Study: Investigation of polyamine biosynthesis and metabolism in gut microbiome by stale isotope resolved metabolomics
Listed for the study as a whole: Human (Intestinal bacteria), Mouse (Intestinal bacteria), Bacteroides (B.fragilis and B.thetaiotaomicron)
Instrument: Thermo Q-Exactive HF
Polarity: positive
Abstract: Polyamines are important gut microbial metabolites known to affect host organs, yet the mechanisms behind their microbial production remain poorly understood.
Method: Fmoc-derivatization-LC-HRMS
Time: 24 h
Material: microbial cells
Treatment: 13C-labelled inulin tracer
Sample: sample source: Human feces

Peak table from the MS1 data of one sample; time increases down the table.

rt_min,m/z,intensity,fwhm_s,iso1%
18.38,80.050,9.1e5,5,-
18.38,148.977,6.1e5,3,-
18.39,225.060,6.2e5,163,-
18.39,130.008,1.3e6,4,-
18.40,81.070,2.1e6,3,-
18.40,116.053,1.8e6,14,-
18.40,87.045,5.7e5,7,-
18.41,135.117,1.2e6,3,-
18.41,102.128,1.2e6,3,-
18.42,98.512,2.0e6,4,-
18.42,80.050,9.0e5,3,-
18.43,120.024,1.4e6,9,-
18.43,130.966,1.3e6,2,-
18.43,148.977,6.3e5,3,-
18.44,141.958,8.9e5,6,-
18.44,81.070,2.1e6,2,-
18.45,130.154,5.8e5,8,-
18.46,87.081,8.3e5,4,-
18.47,130.008,1.2e6,3,-
18.47,149.045,5.9e5,2,-
18.48,79.055,1.9e6,1,-
18.48,101.096,1.5e6,5,-
18.48,80.050,9.1e5,3,-
18.49,136.021,1.6e6,6,-
18.49,130.154,5.0e5,4,-
18.49,130.008,1.2e6,2,-
18.51,130.154,5.1e5,9,-
18.52,102.128,1.3e6,2,-
18.52,87.045,5.3e5,2,-
18.53,135.117,1.2e6,3,-
18.53,224.063,7.8e5,180,-
18.53,118.086,5.1e5,26,-
18.54,114.092,2.3e6,2,-
18.54,87.045,5.7e5,8,-
18.55,81.070,2.1e6,7,-
18.55,136.021,1.6e6,3,-
18.55,135.117,1.2e6,3,-
18.55,102.128,1.0e6,2,-
18.56,114.092,2.5e6,6,-
18.57,98.512,1.4e6,1,-
18.58,79.055,1.8e6,2,-
18.58,143.143,8.5e5,28,-
18.58,149.045,6.3e5,5,-
18.59,130.008,1.3e6,5,-
18.59,120.024,1.2e6,4,-
18.60,98.512,1.0e6,2,-
18.61,135.117,1.2e6,4,-
18.61,300.060,8.3e5,202,-
18.61,81.070,2.2e6,5,-
18.61,137.132,9.3e5,127,-
18.61,149.045,5.7e5,2,-
18.62,136.021,1.7e6,6,-
18.63,101.096,1.5e6,4,-
18.63,139.112,1.5e6,27,-
18.63,130.008,1.2e6,2,-
18.63,79.055,2.0e6,3,-
18.65,108.053,8.2e5,2,6
18.65,113.964,1.7e6,2,-
18.65,98.512,1.5e6,7,-
18.65,102.128,1.3e6,7,-
18.66,120.024,1.4e6,3,-
18.66,88.113,6.1e5,10,4
18.67,130.154,5.0e5,5,-
18.67,91.039,1.9e6,12,-
18.68,121.101,8.3e5,4,-
18.68,81.070,2.2e6,5,-
18.69,114.092,2.4e6,7,-
18.69,98.512,1.1e6,2,-
18.69,128.951,2.0e6,5,-
18.69,149.045,6.0e5,2,-
18.71,120.024,1.3e6,3,-
18.72,113.964,1.6e6,3,-
18.72,135.117,1.4e6,4,-
18.72,130.008,1.3e6,11,-
18.72,149.045,5.9e5,2,-
18.72,128.951,2.0e6,3,-
18.72,130.154,5.1e5,6,-
18.73,136.021,1.6e6,4,-
18.73,87.081,8.0e5,19,-
18.75,135.117,1.3e6,4,-
18.75,80.050,9.6e5,3,-
18.75,121.101,8.2e5,4,-
18.75,127.112,7.4e5,77,-
18.75,149.045,6.1e5,2,-
18.76,91.039,1.8e6,2,-
18.76,136.021,1.7e6,4,-
18.76,115.112,1.1e6,9,-
18.77,148.977,5.1e5,3,-
18.78,81.070,2.2e6,5,-
18.79,130.966,1.1e6,7,-
18.79,102.013,6.4e5,84,-
18.80,113.964,1.6e6,13,-
18.80,102.128,1.2e6,15,-
18.81,149.045,6.4e5,3,-
18.81,91.039,1.9e6,4,-
18.83,141.958,5.8e5,2,3
18.83,79.055,1.9e6,5,-
18.83,101.096,1.5e6,3,-
18.84,158.961,1.7e6,73,-
18.84,130.154,5.5e5,10,-
18.85,149.045,6.0e5,3,-
18.85,81.070,2.2e6,3,-
18.86,120.024,1.4e6,15,-
18.86,98.512,1.2e6,8,-
18.88,136.021,1.7e6,5,-
18.88,135.117,1.2e6,4,-
18.88,80.050,9.4e5,7,-
18.88,79.055,1.9e6,3,-
18.88,130.008,1.3e6,4,-
18.89,91.039,1.8e6,3,-
18.91,130.008,1.3e6,2,-
18.91,85.065,9.4e5,21,-
18.92,98.512,1.0e6,5,-
18.92,88.113,5.7e5,31,-
18.92,81.070,2.1e6,3,-
18.92,149.045,6.2e5,3,-
18.93,91.039,1.8e6,2,-
18.93,135.117,1.5e6,2,-
18.93,108.053,1.0e6,22,-
18.93,121.101,8.7e5,9,-
18.93,95.086,6.3e5,45,10
18.93,115.112,1.1e6,18,-
18.93,225.043,5.1e5,189,-
18.94,130.008,1.3e6,5,-
18.95,113.096,5.6e5,49,-
18.95,81.070,2.1e6,2,-
18.96,97.102,6.8e5,15,-
18.96,111.117,5.7e5,71,-
18.97,101.096,1.6e6,7,-
18.97,102.128,1.1e6,6,-
18.97,79.055,1.9e6,4,-
18.97,98.512,9.7e5,2,-
18.97,149.045,5.8e5,3,-
18.98,143.039,5.7e5,2,-
18.99,113.964,1.3e6,3,-
19.00,101.096,1.6e6,2,-
19.00,136.021,1.7e6,12,-
19.01,79.055,1.8e6,4,-
19.02,135.117,1.2e6,4,-
19.03,109.101,5.3e5,6,-
19.03,120.024,1.4e6,3,-
19.03,113.964,1.3e6,2,-
19.03,102.128,1.1e6,3,-
19.03,80.050,9.1e5,2,-
19.04,114.092,2.5e6,8,-
19.04,95.086,5.4e5,5,-
19.04,141.958,5.1e5,44,-
19.05,130.008,1.3e6,5,-
19.05,87.045,5.6e5,25,-
19.05,81.070,2.3e6,3,-
19.05,80.050,9.6e5,2,-
19.06,102.128,1.0e6,2,-
19.07,135.117,1.2e6,4,-
19.08,102.092,6.4e5,23,-
19.09,101.096,1.6e6,9,-
19.09,113.964,1.1e6,3,-
19.09,87.045,5.7e5,2,-
19.10,81.070,2.1e6,3,-
19.10,79.055,1.9e6,2,-
19.10,91.039,1.8e6,12,-
19.10,121.101,8.7e5,8,12
19.10,97.102,6.9e5,9,-
19.11,120.024,1.3e6,9,-
19.11,80.050,8.4e5,1,-
19.12,128.951,1.6e6,3,-
19.12,102.128,1.1e6,5,-
19.12,118.086,5.1e5,21,-
19.12,114.092,2.4e6,2,-
19.12,149.045,6.5e5,3,-
19.13,98.512,7.6e5,2,-
19.13,81.070,2.1e6,1,-
19.14,91.039,1.7e6,2,-
19.15,113.964,1.1e6,2,4
19.15,85.065,9.1e5,4,8
19.16,130.008,1.2e6,4,-
19.17,149.045,6.2e5,2,-
19.17,79.055,1.9e6,19,-
19.17,139.112,1.4e6,21,-
19.17,135.117,1.4e6,10,-
19.18,89.060,3.1e6,10,-
19.18,372.101,9.3e5,198,-
19.19,136.022,1.7e6,2,-
19.19,129.127,8.8e5,19,-
19.20,113.964,1.1e6,3,-
19.20,130.966,9.3e5,9,-
19.20,113.096,5.6e5,33,-
19.21,121.101,8.7e5,5,-
19.21,97.102,6.4e5,3,-
19.21,299.079,5.7e5,174,-
19.21,137.060,5.7e5,15,-
19.22,136.021,1.6e6,2,-
19.23,114.092,2.4e6,17,-
19.23,81.070,2.2e6,2,-
19.23,113.964,1.2e6,2,-
19.23,91.039,1.9e6,5,-
19.23,130.008,1.3e6,7,-
19.23,98.512,7.5e5,5,-
19.24,83.086,7.4e5,22,-
19.24,128.951,1.6e6,15,-
19.25,80.050,9.1e5,9,-
19.26,139.112,1.4e6,4,-
19.28,101.096,1.6e6,4,9
19.28,113.964,1.1e6,7,-
19.29,81.070,2.1e6,3,-
19.29,87.081,8.8e5,28,-
19.29,95.086,6.1e5,17,-
19.29,91.039,1.8e6,3,-
19.31,159.065,7.0e5,139,-
19.31,149.045,6.7e5,3,-
19.31,85.065,9.4e5,17,8
19.32,136.021,1.8e6,7,-
19.32,87.081,7.9e5,3,-
19.33,88.113,5.0e5,5,5
19.34,102.128,1.2e6,3,-
19.34,80.050,9.6e5,5,-
19.35,130.008,1.2e6,6,-
19.35,149.045,6.0e5,3,-
19.35,81.070,2.3e6,5,-
19.35,135.117,1.3e6,6,-
19.35,143.143,8.4e5,46,-
19.35,97.102,6.1e5,24,-
19.36,101.096,1.5e6,5,-
19.36,108.053,1.0e6,14,4
19.37,120.024,1.3e6,5,-
19.37,113.964,9.6e5,3,-
19.37,80.050,9.3e5,3,-
19.37,143.039,7.1e5,30,-
19.38,136.021,1.6e6,3,-
19.38,95.086,6.1e5,6,-
19.39,120.024,1.5e6,2,-
19.39,102.128,1.1e6,6,-
19.39,98.512,9.4e5,14,-
19.40,149.045,6.4e5,4,7
19.41,102.092,6.2e5,26,-
19.41,91.039,1.9e6,5,-
19.42,139.112,1.4e6,42,-
19.42,120.024,1.1e6,4,-
19.42,129.127,7.6e5,5,-
19.43,130.008,1.2e6,2,-
19.43,81.070,2.2e6,3,-
19.44,136.021,1.7e6,10,-
19.44,128.951,1.5e6,10,-
19.44,135.117,1.4e6,2,-
19.44,271.263,6.2e5,204,-
19.45,80.050,8.5e5,3,-
19.47,81.070,2.2e6,4,-
19.47,91.039,1.8e6,5,-
19.47,113.964,1.0e6,8,2
19.47,137.060,5.6e5,37,-
19.48,85.065,8.8e5,6,-
19.49,120.024,1.4e6,8,-
19.49,102.128,1.1e6,3,-
19.49,130.966,8.6e5,11,-
19.49,79.055,1.9e6,3,-
19.49,149.045,6.2e5,3,4
19.50,149.977,6.1e5,46,-
19.51,109.101,5.2e5,43,-
19.51,102.128,1.1e6,4,-
19.51,83.086,6.8e5,6,-
19.52,81.070,2.2e6,3,-
19.52,116.053,1.9e6,2,-
19.52,129.127,8.2e5,3,-
19.52,149.045,5.6e5,3,-
19.53,130.966,7.8e5,7,-
19.53,79.055,1.8e6,3,-
19.53,80.050,9.6e5,5,-
19.54,108.053,8.9e5,2,-
19.55,87.081,8.1e5,7,-
19.55,95.086,5.9e5,8,-
19.55,98.512,5.8e5,2,-
19.55,100.084,5.3e5,29,-
19.55,118.086,5.2e5,16,-
19.57,128.951,1.3e6,2,-
19.57,80.050,9.4e5,3,-
19.58,81.070,2.2e6,4,-
19.60,102.128,1.1e6,4,-
19.60,113.964,9.6e5,2,-
19.61,116.053,1.7e6,13,4
19.61,83.086,7.2e5,2,-
19.63,128.951,1.5e6,6,-
19.63,135.117,1.3e6,9,-
19.63,130.008,1.2e6,17,-
19.64,85.065,8.7e5,6,-
19.64,149.045,5.8e5,5,-
19.64,120.024,1.3e6,6,-
19.64,130.966,7.5e5,3,-
19.65,81.070,2.3e6,5,-
19.65,115.112,1.1e6,7,-
19.65,113.964,8.2e5,2,5
19.65,87.081,7.8e5,2,-
19.66,101.096,1.6e6,8,-
19.66,127.112,6.8e5,2,-
19.67,91.039,2.0e6,5,-
19.67,79.055,1.9e6,9,-
19.67,102.092,5.7e5,8,-
19.67,80.050,9.3e5,9,-
19.68,87.081,7.7e5,1,-
19.69,83.086,7.0e5,6,-
19.69,95.086,5.8e5,7,-
19.69,101.096,1.5e6,4,-
19.69,98.512,6.5e5,8,-
19.70,91.039,1.8e6,2,-
19.70,87.081,7.8e5,1,-
19.71,114.092,2.4e6,14,-
19.71,120.024,1.2e6,6,-
19.72,89.060,3.0e6,3,-
19.72,91.039,1.7e6,1,-
19.72,121.101,8.0e5,3,-
19.72,149.045,6.0e5,5,-
19.73,113.964,8.4e5,5,-
19.73,87.081,7.8e5,2,-
19.73,113.096,5.2e5,25,-
19.73,130.966,8.2e5,4,-
19.74,79.055,1.9e6,2,-
19.74,83.086,7.2e5,2,-
19.75,136.021,1.6e6,2,-
19.75,115.112,1.2e6,23,-
19.75,129.127,8.7e5,12,-
19.75,149.045,5.7e5,1,-
19.75,100.084,5.1e5,8,-
19.75,81.070,2.2e6,2,-
19.75,102.128,1.1e6,7,-
19.77,108.053,8.3e5,2,-
19.77,101.096,1.5e6,3,-
19.77,121.101,7.8e5,4,-
19.77,149.045,6.4e5,2,-
19.77,95.086,5.7e5,18,-
19.79,128.951,1.4e6,4,-
19.79,102.128,1.2e6,2,-
19.79,80.050,9.7e5,3,-
19.79,143.039,6.9e5,13,4
19.79,88.113,5.3e5,12,-
19.79,113.964,8.0e5,3,-
19.80,89.060,3.1e6,3,-
19.80,87.081,8.4e5,7,-
19.81,81.070,2.2e6,3,-
19.81,85.065,9.7e5,8,-
19.81,91.039,1.8e6,5,-
19.81,101.096,1.6e6,4,-
19.81,83.086,7.4e5,4,-
19.82,79.055,1.9e6,4,-
19.82,127.112,6.7e5,13,-
19.83,102.128,1.2e6,3,-
19.83,98.512,6.8e5,12,-
19.83,128.951,1.4e6,8,4
19.84,97.102,6.5e5,20,-
19.85,85.065,9.4e5,12,-
19.85,83.086,7.0e5,3,-
19.85,136.021,1.5e6,2,-
19.85,149.045,6.3e5,4,-
19.86,79.055,1.9e6,5,-
19.87,80.050,8.8e5,5,-
19.88,81.070,2.2e6,3,-
19.88,102.128,1.2e6,2,-
19.89,89.060,2.8e6,2,-
19.89,101.096,1.6e6,4,-
19.89,135.117,1.3e6,5,-
19.90,87.081,7.9e5,5,-
19.91,130.966,7.9e5,12,-
19.91,102.092,6.3e5,10,-
19.92,89.060,3.1e6,7,-
19.92,81.070,2.2e6,5,-
19.93,91.039,1.9e6,4,-
19.93,113.964,7.9e5,8,-
19.94,114.092,2.6e6,13,-
19.94,116.053,1.8e6,15,-
19.94,102.128,1.2e6,4,-
19.95,101.096,1.6e6,5,-
19.95,135.117,1.3e6,4,-
19.95,121.101,9.0e5,8,-
19.95,87.081,7.5e5,2,-
19.95,149.045,6.1e5,8,-
19.96,120.024,1.3e6,10,-
19.96,127.112,6.7e5,4,-
19.97,136.021,1.6e6,7,-
19.97,102.128,1.2e6,3,-
19.97,87.081,8.1e5,3,-
19.98,79.055,1.9e6,5,-
19.98,128.951,1.3e6,10,-
19.98,159.065,6.4e5,9,-
19.99,80.050,9.4e5,5,-
19.99,130.966,6.9e5,4,-
20.00,87.045,5.6e5,11,-
20.00,109.101,5.3e5,12,-
20.00,118.086,5.2e5,24,-
20.00,130.008,1.2e6,2,-
20.01,120.024,1.1e6,2,-
20.02,89.060,3.0e6,5,-
20.04,101.060,2.9e6,3,-
20.04,131.162,6.0e5,4,-
20.04,135.117,5.6e5,4,-
20.05,99.513,1.3e6,3,-
20.05,108.518,7.1e5,2,-
20.05,100.510,5.1e5,3,-
20.05,115.964,2.4e6,4,-
20.05,117.960,1.0e6,4,-
20.08,116.972,9.8e5,3,-
20.24,297.082,3.0e6,3,-
20.24,158.003,2.9e6,3,4
20.24,158.961,2.9e6,3,3
